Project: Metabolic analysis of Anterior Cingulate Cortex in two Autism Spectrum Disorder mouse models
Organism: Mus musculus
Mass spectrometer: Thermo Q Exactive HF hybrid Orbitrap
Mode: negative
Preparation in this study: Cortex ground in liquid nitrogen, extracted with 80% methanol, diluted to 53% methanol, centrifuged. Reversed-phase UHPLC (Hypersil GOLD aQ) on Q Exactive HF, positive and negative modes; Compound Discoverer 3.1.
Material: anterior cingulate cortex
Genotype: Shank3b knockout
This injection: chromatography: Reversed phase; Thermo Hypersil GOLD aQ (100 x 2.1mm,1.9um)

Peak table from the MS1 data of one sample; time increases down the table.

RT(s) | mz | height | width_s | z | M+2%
980 | 700.3678 | 2.8e5 | 89 | - | -
980 | 903.4654 | 1.5e5 | 11 | 2 | -
980 | 165.0415 | 1.4e5 | 26 | - | -
980 | 1064.0325 | 1.2e5 | 19 | - | -
982 | 167.0194 | 1.6e5 | 87 | - | -
983 | 708.3517 | 1.7e5 | 15 | 3 | -
983 | 884.6025 | 1.3e5 | 13 | 1 | -
984 | 694.4740 | 3.9e5 | 6 | 1 | 16
984 | 911.6171 | 2.6e5 | 63 | 1 | -
984 | 115.8988 | 2.1e5 | 15 | - | -
984 | 1063.0294 | 2.0e5 | 14 | 2 | -
984 | 598.4989 | 1.8e5 | 6 | 1 | -
984 | 588.5184 | 1.6e5 | 6 | 1 | -
984 | 817.5053 | 1.5e5 | 10 | 1 | -
984 | 713.3803 | 1.4e5 | 63 | - | -
984 | 115.9261 | 1.2e5 | 18 | - | -
985 | 868.6108 | 1.0e6 | 13 | 1 | 16
985 | 1090.9894 | 3.4e5 | 16 | 2 | -
985 | 700.4216 | 2.5e5 | 88 | - | -
986 | 990.5425 | 1.9e5 | 70 | - | -
986 | 232.0051 | 1.6e5 | 57 | - | -
987 | 488.1704 | 1.7e5 | 91 | - | -
988 | 649.5545 | 3.8e5 | 8 | 1 | -
988 | 856.5139 | 3.0e5 | 18 | 1 | 21
988 | 742.5862 | 2.1e5 | 8 | 1 | -
988 | 919.4881 | 1.5e5 | 24 | - | -
988 | 761.5213 | 1.1e5 | 19 | - | -
989 | 776.5623 | 6.2e5 | 10 | 1 | -
989 | 714.5102 | 1.3e5 | 10 | - | -
989 | 826.6799 | 1.2e5 | 13 | 1 | -
990 | 365.3432 | 1.3e6 | 8 | 1 | -
990 | 761.5837 | 2.6e5 | 10 | 1 | -
990 | 768.5591 | 1.7e5 | 8 | - | -
990 | 259.9999 | 1.6e5 | 79 | - | -
991 | 764.5501 | 3.4e5 | 5 | 1 | -
992 | 760.5166 | 2.1e5 | 18 | - | -
992 | 880.5737 | 6.0e5 | 9 | 1 | 19
992 | 951.4716 | 4.2e5 | 16 | 1 | 25
992 | 950.4732 | 1.5e5 | 17 | - | -
993 | 850.5641 | 1.1e5 | 9 | - | -
994 | 764.5232 | 1.1e6 | 7 | 1 | 15
995 | 795.5582 | 1.2e5 | 33 | 1 | -
995 | 787.5366 | 1.1e5 | 25 | - | -
995 | 702.5470 | 1.6e5 | 10 | - | -
995 | 878.6058 | 1.4e5 | 23 | - | -
996 | 918.4850 | 9.5e5 | 27 | - | -
996 | 918.9864 | 4.1e5 | 27 | - | -
996 | 844.6102 | 3.7e5 | 16 | 1 | -
997 | 786.5324 | 2.0e5 | 28 | - | -
997 | 810.5322 | 2.0e5 | 22 | 1 | -
997 | 879.5042 | 1.3e5 | 18 | - | -
998 | 872.6418 | 1.2e5 | 15 | 1 | -
1000 | 878.5010 | 2.4e5 | 18 | - | -
1000 | 764.5493 | 2.1e5 | 8 | 1 | -
1000 | 163.8409 | 1.9e5 | 14 | - | -
1000 | 726.5471 | 6.4e5 | 11 | 1 | -
1000 | 165.8379 | 1.7e5 | 15 | - | -
1000 | 675.5702 | 1.3e5 | 9 | 1 | -
1002 | 832.5736 | 1.5e5 | 16 | 1 | -
1002 | 787.5993 | 3.2e5 | 9 | 1 | -
1003 | 790.5638 | 1.1e6 | 10 | 1 | -
1006 | 840.5790 | 1.3e6 | 8 | 1 | -
1006 | 890.5948 | 4.2e5 | 10 | 1 | -
1007 | 842.5859 | 2.1e5 | 9 | 1 | -
1009 | 262.0320 | 1.7e5 | 4 | - | -
1012 | 251.9863 | 1.5e5 | 16 | - | -
1013 | 204.0908 | 9.3e5 | 11 | - | -
1013 | 262.1157 | 1.5e5 | 2 | - | -
1013 | 218.9678 | 1.4e5 | 2 | - | -
1014 | 203.0946 | 2.2e5 | 11 | - | -
1014 | 237.9772 | 1.1e5 | 5 | - | -
1015 | 263.0452 | 1.1e5 | 5 | - | -
1016 | 217.9759 | 1.9e5 | 1 | - | -
1016 | 219.0185 | 1.3e5 | 1 | - | -
1016 | 219.0892 | 1.6e5 | 3 | - | -
1017 | 263.0289 | 2.7e5 | 7 | - | -
1017 | 236.0426 | 1.7e5 | 4 | - | -
1019 | 219.0889 | 1.7e5 | 1 | - | -
